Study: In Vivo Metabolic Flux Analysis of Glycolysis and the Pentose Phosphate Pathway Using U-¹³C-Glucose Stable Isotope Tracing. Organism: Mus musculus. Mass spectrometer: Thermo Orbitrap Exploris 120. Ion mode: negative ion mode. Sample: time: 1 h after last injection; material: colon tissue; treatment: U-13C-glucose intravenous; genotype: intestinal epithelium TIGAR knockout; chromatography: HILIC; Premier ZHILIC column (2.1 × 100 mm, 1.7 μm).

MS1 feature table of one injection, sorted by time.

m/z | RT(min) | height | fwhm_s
365.3424 | 0.35 | 1.1e6 | 2
363.3268 | 0.35 | 1.1e6 | 2
706.5161 | 0.35 | 8.3e5 | 1
91.0581 | 0.35 | 3.8e5 | 1
225.0076 | 0.35 | 3.4e5 | 2
680.5009 | 0.35 | 2.1e6 | 1
387.2516 | 0.35 | 9.2e5 | 2
822.5371 | 0.35 | 7.9e5 | 2
224.0279 | 0.35 | 5.3e5 | 2
339.1998 | 0.36 | 1.4e6 | 2
611.5255 | 0.36 | 1.0e6 | 1
850.5965 | 0.36 | 9.5e5 | 1
867.5943 | 0.36 | 1.9e6 | 4
745.5023 | 0.36 | 1.7e6 | 3
325.1845 | 0.37 | 1.9e6 | 3
771.5179 | 0.37 | 1.8e6 | 3
356.2676 | 0.37 | 1.7e6 | 3
239.0597 | 0.37 | 1.2e6 | 2
332.2601 | 0.37 | 1.0e6 | 2
70.3122 | 0.37 | 8.9e5 | 2
286.2620 | 0.37 | 8.8e5 | 2
702.4849 | 0.37 | 8.7e5 | 2
772.5280 | 0.37 | 2.1e6 | 2
291.2329 | 0.37 | 1.7e6 | 4
155.0269 | 0.37 | 1.5e6 | 1
791.5635 | 0.37 | 1.5e6 | 6
319.2644 | 0.37 | 1.4e6 | 4
839.5631 | 0.37 | 1.3e6 | 4
825.5831 | 0.37 | 1.0e6 | 5
76.3125 | 0.37 | 9.4e5 | 3
736.4928 | 0.37 | 8.6e5 | 3
353.3060 | 0.37 | 7.2e5 | 2
736.5177 | 0.37 | 5.0e5 | 1
764.5233 | 0.38 | 1.8e6 | 2
762.5077 | 0.38 | 1.4e6 | 3
434.2372 | 0.38 | 1.3e6 | 3
70.3125 | 0.38 | 1.2e6 | 2
363.2517 | 0.38 | 1.1e6 | 6
361.2360 | 0.38 | 9.9e5 | 4
738.5075 | 0.38 | 9.3e5 | 4
678.4849 | 0.38 | 8.4e5 | 3
472.3462 | 0.38 | 7.6e5 | 2
191.1805 | 0.38 | 1.4e6 | 4
359.2373 | 0.38 | 1.3e6 | 4
766.5387 | 0.38 | 1.1e6 | 3
311.1688 | 0.38 | 1.8e6 | 2
410.2373 | 0.38 | 9.5e5 | 4
607.4716 | 0.38 | 7.4e5 | 2
384.9714 | 0.38 | 7.3e5 | 8
265.1479 | 0.39 | 1.6e6 | 3
300.2625 | 0.39 | 1.2e6 | 4
762.5290 | 0.39 | 1.1e6 | 5
606.9027 | 0.39 | 1.1e6 | 4
325.2173 | 0.39 | 9.0e5 | 3
81.8086 | 0.39 | 6.6e5 | 3
490.2939 | 0.39 | 5.4e5 | 5
388.2528 | 0.39 | 2.1e6 | 3
519.3204 | 0.39 | 1.6e6 | 2
423.2517 | 0.39 | 1.5e6 | 3
451.2830 | 0.39 | 1.5e6 | 3
265.2173 | 0.39 | 1.2e6 | 2
354.2472 | 0.39 | 1.1e6 | 2
260.2465 | 0.39 | 1.1e6 | 4
298.1296 | 0.39 | 8.6e5 | 2
275.2016 | 0.39 | 8.2e5 | 2
449.2671 | 0.39 | 7.4e5 | 2
491.2888 | 0.39 | 7.2e5 | 2
236.1054 | 0.39 | 6.9e5 | 4
303.2450 | 0.40 | 1.8e6 | 3
517.3046 | 0.40 | 1.7e6 | 2
386.2371 | 0.40 | 1.2e6 | 3
285.2709 | 0.40 | 9.1e5 | 2
385.2360 | 0.40 | 1.0e6 | 4
792.5681 | 0.40 | 5.5e5 | 2
239.2017 | 0.41 | 1.4e6 | 2
465.3045 | 0.41 | 6.9e5 | 2
234.9837 | 0.41 | 1.2e6 | 1
144.0455 | 0.41 | 9.1e5 | 2
761.5813 | 0.42 | 1.5e6 | 5
213.1860 | 0.42 | 1.0e6 | 2
306.2465 | 0.42 | 5.8e5 | 2
606.9120 | 0.42 | 5.6e5 | 1
411.2786 | 0.42 | 4.5e5 | 2
313.2750 | 0.42 | 4.4e5 | 2
317.2122 | 0.42 | 4.0e5 | 2
823.5621 | 0.42 | 4.9e5 | 2
254.2160 | 0.42 | 3.6e5 | 1
235.1704 | 0.43 | 4.4e5 | 1
356.2677 | 0.43 | 3.5e5 | 2
804.5755 | 0.43 | 3.4e5 | 2
630.3411 | 0.43 | 1.2e6 | 4
293.2122 | 0.43 | 1.2e6 | 3
320.2313 | 0.43 | 7.6e5 | 3
762.5843 | 0.43 | 6.8e5 | 5
763.5323 | 0.43 | 2.8e5 | 2
447.2518 | 0.43 | 2.6e5 | 4
121.0295 | 0.43 | 2.1e6 | 1
305.2396 | 0.43 | 1.7e6 | 2
269.1313 | 0.43 | 1.6e6 | 2
281.2124 | 0.43 | 4.9e5 | 3
632.3574 | 0.43 | 4.7e5 | 3
389.2908 | 0.43 | 3.0e5 | 2
580.3264 | 0.43 | 2.8e5 | 4
249.1530 | 0.44 | 1.5e6 | 2
453.3009 | 0.44 | 1.2e6 | 4
138.0197 | 0.44 | 8.4e5 | 1
277.1445 | 0.44 | 5.3e5 | 2
759.5658 | 0.44 | 5.1e5 | 4
257.2122 | 0.44 | 3.2e5 | 4
843.5167 | 0.44 | 2.5e5 | 5
197.1547 | 0.44 | 1.2e6 | 2
812.5449 | 0.44 | 1.1e6 | 9
267.1966 | 0.44 | 8.1e5 | 2
112.0517 | 0.44 | 7.5e5 | 14
509.1976 | 0.44 | 4.6e5 | 3
827.6005 | 0.44 | 3.0e5 | 3
354.2470 | 0.44 | 2.7e5 | 4
424.2552 | 0.44 | 2.7e5 | 2
848.5813 | 0.44 | 2.3e5 | 3
508.3046 | 0.45 | 7.3e5 | 4
802.5968 | 0.45 | 6.7e5 | 2
664.4559 | 0.45 | 5.6e5 | 3
187.0877 | 0.45 | 4.8e5 | 1
229.1809 | 0.45 | 4.2e5 | 2
850.5971 | 0.45 | 3.9e5 | 3
485.3273 | 0.45 | 3.9e5 | 4
249.1496 | 0.45 | 2.9e5 | 5
532.3050 | 0.45 | 2.8e5 | 2
202.0743 | 0.45 | 2.1e5 | 7
481.2766 | 0.45 | 2.1e5 | 6
248.1326 | 0.45 | 2.1e6 | 2
552.2732 | 0.45 | 1.8e6 | 5
788.5448 | 0.45 | 1.7e6 | 11
275.1436 | 0.45 | 9.1e5 | 2
185.1547 | 0.45 | 7.5e5 | 2
235.1374 | 0.45 | 4.9e5 | 2
214.0986 | 0.45 | 4.7e5 | 2
638.4403 | 0.45 | 3.8e5 | 3
254.1398 | 0.45 | 2.6e5 | 27
641.0904 | 0.45 | 2.3e5 | 4
869.5558 | 0.45 | 2.3e5 | 2
472.2187 | 0.45 | 2.0e5 | 4
887.5635 | 0.46 | 1.2e6 | 6
609.3968 | 0.46 | 1.1e6 | 5
557.2895 | 0.46 | 8.1e5 | 5
836.5411 | 0.46 | 7.8e5 | 7
596.3934 | 0.46 | 7.1e5 | 5
607.3813 | 0.46 | 6.2e5 | 5
813.5480 | 0.46 | 6.0e5 | 5
610.4098 | 0.46 | 5.9e5 | 4
530.2889 | 0.46 | 5.7e5 | 5
311.2228 | 0.46 | 4.9e5 | 4
183.0047 | 0.46 | 4.8e5 | 1
634.4092 | 0.46 | 4.5e5 | 4
554.2892 | 0.46 | 4.3e5 | 4
804.6125 | 0.46 | 4.2e5 | 2
451.2675 | 0.46 | 3.9e5 | 4
246.1169 | 0.46 | 3.9e5 | 2
135.8948 | 0.46 | 3.0e5 | 2
328.2129 | 0.46 | 2.7e5 | 2
810.5292 | 0.46 | 1.8e6 | 5
636.4248 | 0.46 | 1.0e6 | 4
375.2904 | 0.46 | 8.5e5 | 3
243.1966 | 0.46 | 6.6e5 | 4
313.2386 | 0.46 | 6.0e5 | 3
585.3517 | 0.46 | 5.9e5 | 3
861.5494 | 0.46 | 5.9e5 | 5
514.2631 | 0.46 | 3.9e5 | 3
909.5494 | 0.46 | 2.7e5 | 5
529.2766 | 0.47 | 1.2e6 | 5
881.5185 | 0.47 | 6.0e5 | 4
553.2764 | 0.47 | 5.5e5 | 4
564.3670 | 0.47 | 4.4e5 | 5
558.3340 | 0.47 | 3.1e5 | 2
784.5131 | 0.47 | 2.8e5 | 6
557.3080 | 0.47 | 2.6e5 | 2
803.6007 | 0.47 | 2.3e5 | 2
632.3934 | 0.47 | 2.3e5 | 2
852.6124 | 0.47 | 2.0e5 | 2
171.1391 | 0.47 | 2.1e6 | 2
857.5183 | 0.47 | 1.9e6 | 5
835.5330 | 0.47 | 1.7e6 | 6
118.9926 | 0.47 | 1.4e6 | 1
480.2734 | 0.47 | 7.6e5 | 6
73.0295 | 0.47 | 6.5e5 | 24
309.1705 | 0.47 | 5.8e5 | 3
199.0070 | 0.47 | 5.8e5 | 1
201.0227 | 0.47 | 5.7e5 | 2
162.9824 | 0.47 | 5.2e5 | 1
554.3727 | 0.47 | 3.6e5 | 1
245.0125 | 0.47 | 3.5e5 | 1
183.1390 | 0.47 | 3.4e5 | 4
777.5846 | 0.47 | 2.4e5 | 4
469.2960 | 0.47 | 2.3e5 | 5
255.1239 | 0.47 | 2.1e5 | 2
236.1054 | 0.47 | 1.8e6 | 2
883.5342 | 0.47 | 1.4e6 | 5
786.5290 | 0.47 | 1.1e6 | 6
221.1547 | 0.47 | 1.0e6 | 4
230.9969 | 0.47 | 9.4e5 | 1
93.0094 | 0.47 | 7.7e5 | 1
603.3497 | 0.47 | 7.2e5 | 6
225.0076 | 0.47 | 5.4e5 | 2
630.3776 | 0.47 | 4.8e5 | 4
260.1438 | 0.47 | 4.6e5 | 2
433.3323 | 0.47 | 2.6e5 | 5
664.3811 | 0.47 | 2.1e5 | 5
511.3041 | 0.48 | 1.9e6 | 6
604.3625 | 0.48 | 1.3e6 | 6
135.0452 | 0.48 | 5.5e5 | 1
539.3549 | 0.48 | 5.5e5 | 6
760.5130 | 0.48 | 4.4e5 | 5
504.2735 | 0.48 | 3.6e5 | 4
234.1170 | 0.48 | 3.2e5 | 2
518.3619 | 0.48 | 3.2e5 | 2
583.3366 | 0.48 | 2.9e5 | 4
220.1469 | 0.48 | 2.2e5 | 2
597.3969 | 0.48 | 2.1e5 | 6
606.3778 | 0.48 | 1.8e6 | 5
859.5341 | 0.48 | 1.6e6 | 5
509.3443 | 0.48 | 1.4e6 | 5
533.2887 | 0.48 | 1.2e6 | 5
626.3464 | 0.48 | 6.3e5 | 5
888.5690 | 0.48 | 5.5e5 | 5
315.2541 | 0.48 | 5.3e5 | 5
808.5098 | 0.48 | 2.9e5 | 6
501.3002 | 0.48 | 2.8e5 | 4
99.0088 | 0.48 | 2.4e5 | 3
491.3335 | 0.48 | 2.3e5 | 5
277.1228 | 0.48 | 2.1e5 | 1
652.3232 | 0.48 | 2.1e5 | 4
602.3463 | 0.49 | 2.0e6 | 6
563.3467 | 0.49 | 1.3e6 | 5
300.1024 | 0.49 | 9.2e5 | 2
833.5186 | 0.49 | 9.1e5 | 4
532.2762 | 0.49 | 6.6e5 | 5
414.2133 | 0.49 | 6.4e5 | 3
368.1052 | 0.49 | 5.5e5 | 2
559.3044 | 0.49 | 3.2e5 | 7
831.5029 | 0.49 | 2.6e5 | 5
344.2442 | 0.49 | 2.5e5 | 3
486.2987 | 0.49 | 2.1e5 | 5
395.1243 | 0.49 | 5.9e5 | 2
862.5542 | 0.49 | 4.4e5 | 4
227.1653 | 0.49 | 3.5e5 | 3
628.3621 | 0.49 | 2.5e5 | 4
538.3514 | 0.50 | 2.0e6 | 6
557.3201 | 0.50 | 1.3e6 | 4
569.3658 | 0.50 | 1.0e6 | 5
534.3565 | 0.50 | 9.2e5 | 4
269.1395 | 0.50 | 9.1e5 | 2
860.5377 | 0.50 | 7.9e5 | 5
490.3305 | 0.50 | 7.6e5 | 5
554.3713 | 0.50 | 7.5e5 | 4
532.3411 | 0.50 | 7.4e5 | 5
473.3272 | 0.50 | 6.6e5 | 4
605.3655 | 0.50 | 4.3e5 | 6
291.1385 | 0.50 | 3.9e5 | 1
594.3774 | 0.50 | 3.9e5 | 4
535.3042 | 0.50 | 3.5e5 | 6
510.3471 | 0.50 | 2.8e5 | 4
832.5117 | 0.50 | 2.6e5 | 4
237.1497 | 0.50 | 2.5e5 | 2
138.5870 | 0.50 | 2.5e5 | 4
531.2727 | 0.50 | 1.8e6 | 5
566.3827 | 0.50 | 1.6e6 | 5
486.2830 | 0.50 | 1.6e6 | 5
333.2072 | 0.50 | 1.3e6 | 2
497.2884 | 0.50 | 8.5e5 | 5
566.3460 | 0.50 | 7.3e5 | 5
478.2578 | 0.50 | 6.3e5 | 5
807.5028 | 0.50 | 5.5e5 | 4
530.3253 | 0.50 | 3.5e5 | 4
255.0523 | 0.50 | 3.4e5 | 2
247.1122 | 0.50 | 3.2e5 | 1
501.3223 | 0.50 | 3.0e5 | 3
855.5028 | 0.50 | 2.8e5 | 4
169.1234 | 0.50 | 2.7e5 | 2
488.2899 | 0.50 | 2.1e5 | 4
562.3875 | 0.50 | 2.1e5 | 4
507.2729 | 0.51 | 2.1e6 | 4
220.1013 | 0.51 | 1.8e6 | 2
215.1652 | 0.51 | 1.1e6 | 2
530.3018 | 0.51 | 6.6e5 | 4
457.3324 | 0.51 | 4.2e5 | 5
492.3459 | 0.51 | 4.0e5 | 4
561.3310 | 0.51 | 3.3e5 | 5
435.2517 | 0.51 | 3.0e5 | 4
985.6616 | 0.51 | 3.0e5 | 3
529.2577 | 0.51 | 2.5e5 | 3
1049.6781 | 0.51 | 6.1e5 | 4
281.1394 | 0.51 | 2.6e5 | 5
213.1496 | 0.52 | 2.0e6 | 2
469.2570 | 0.52 | 4.1e5 | 3
1003.6719 | 0.52 | 3.8e5 | 3
488.3144 | 0.52 | 3.7e5 | 4
405.1910 | 0.52 | 2.8e5 | 2
761.5169 | 0.52 | 2.7e5 | 6
507.3287 | 0.52 | 1.4e6 | 5
562.2243 | 0.52 | 5.7e5 | 3
556.3259 | 0.52 | 4.9e5 | 4
297.1344 | 0.52 | 3.1e5 | 2
129.0557 | 0.52 | 2.4e5 | 2
690.3372 | 0.52 | 1.2e6 | 2
957.6309 | 0.52 | 7.6e5 | 2
494.3254 | 0.52 | 7.3e5 | 4
253.0466 | 0.52 | 6.9e5 | 1
734.3642 | 0.52 | 6.8e5 | 1
580.2352 | 0.52 | 6.7e5 | 3
528.3095 | 0.52 | 6.5e5 | 4
716.3528 | 0.52 | 6.4e5 | 1
277.1228 | 0.52 | 4.6e5 | 1
405.1430 | 0.52 | 3.8e5 | 1
567.3498 | 0.52 | 3.2e5 | 4
570.3684 | 0.52 | 2.7e5 | 4
599.3756 | 0.52 | 2.2e5 | 3
432.2099 | 0.52 | 2.1e5 | 2
481.2572 | 0.53 | 1.6e6 | 3
931.6153 | 0.53 | 1.1e6 | 2
536.2087 | 0.53 | 6.8e5 | 2
732.3480 | 0.53 | 6.6e5 | 1
369.2142 | 0.53 | 5.8e5 | 2
487.2861 | 0.53 | 4.9e5 | 4
959.6457 | 0.53 | 4.7e5 | 4
211.1339 | 0.53 | 3.8e5 | 2
999.6408 | 0.53 | 3.1e5 | 2
495.2727 | 0.53 | 3.0e5 | 3
138.5876 | 0.53 | 2.9e5 | 3
496.2756 | 0.53 | 2.3e5 | 2
941.6002 | 0.53 | 2.2e5 | 2
524.2786 | 0.53 | 1.8e6 | 3
975.6416 | 0.53 | 1.5e6 | 2
360.1963 | 0.53 | 1.4e6 | 1
422.2676 | 0.53 | 9.9e5 | 3
578.2191 | 0.53 | 8.7e5 | 5
481.3039 | 0.53 | 5.7e5 | 2
199.1339 | 0.53 | 5.7e5 | 2
492.3097 | 0.53 | 5.7e5 | 3
1001.6562 | 0.53 | 4.2e5 | 4
959.6098 | 0.53 | 3.9e5 | 2
333.1855 | 0.53 | 3.4e5 | 1
958.5987 | 0.53 | 2.8e5 | 2
929.5998 | 0.53 | 2.3e5 | 2
973.6260 | 0.54 | 1.7e6 | 2
143.1078 | 0.54 | 1.7e6 | 1
466.3302 | 0.54 | 1.4e6 | 2
471.3118 | 0.54 | 1.3e6 | 2
502.2939 | 0.54 | 1.1e6 | 3
274.1119 | 0.54 | 1.0e6 | 1
203.0823 | 0.54 | 9.2e5 | 2
187.1340 | 0.54 | 9.1e5 | 2
570.3412 | 0.54 | 8.5e5 | 3
408.2520 | 0.54 | 8.5e5 | 2
434.2676 | 0.54 | 8.2e5 | 2
165.0921 | 0.54 | 8.0e5 | 1
129.0193 | 0.54 | 7.9e5 | 1
301.1228 | 0.54 | 7.2e5 | 1
233.0965 | 0.54 | 6.8e5 | 1
535.3155 | 0.54 | 6.8e5 | 3
598.3722 | 0.54 | 5.9e5 | 3
499.2676 | 0.54 | 4.9e5 | 2
233.1183 | 0.54 | 4.5e5 | 1
285.2072 | 0.54 | 4.0e5 | 2
917.5997 | 0.54 | 3.8e5 | 2
202.0543 | 0.54 | 3.7e5 | 1
260.0962 | 0.54 | 3.7e5 | 1
523.3157 | 0.54 | 3.6e5 | 3
889.5699 | 0.54 | 3.3e5 | 2
513.2027 | 0.54 | 3.1e5 | 1
961.6252 | 0.54 | 2.9e5 | 2
498.2625 | 0.54 | 2.9e5 | 2
455.2419 | 0.54 | 2.7e5 | 2
287.2228 | 0.54 | 2.6e5 | 5
85.0295 | 0.54 | 2.6e5 | 2
179.0561 | 0.54 | 2.5e5 | 97
257.1758 | 0.54 | 2.3e5 | 2
1021.6470 | 0.54 | 2.2e5 | 3
512.3355 | 0.54 | 2.1e5 | 1
93.0345 | 0.54 | 2.1e6 | 1
351.2176 | 0.54 | 2.0e6 | 1
221.0819 | 0.54 | 1.9e6 | 1
296.0823 | 0.54 | 1.7e6 | 1
315.1967 | 0.54 | 1.3e6 | 1
329.1904 | 0.54 | 1.1e6 | 1
429.2968 | 0.54 | 8.3e5 | 2
947.6104 | 0.54 | 8.2e5 | 2
329.2334 | 0.54 | 7.9e5 | 2
353.2333 | 0.54 | 7.9e5 | 2
576.3305 | 0.54 | 7.5e5 | 2
551.2546 | 0.54 | 6.8e5 | 2
424.2470 | 0.54 | 6.4e5 | 3
565.3019 | 0.54 | 6.1e5 | 1
498.2896 | 0.54 | 5.9e5 | 2
79.9573 | 0.54 | 5.2e5 | 1
369.2282 | 0.54 | 4.9e5 | 2
592.3618 | 0.54 | 4.7e5 | 2
192.0700 | 0.54 | 4.6e5 | 1
688.3747 | 0.54 | 4.1e5 | 1
945.5949 | 0.54 | 4.1e5 | 1
489.3220 | 0.54 | 3.9e5 | 2
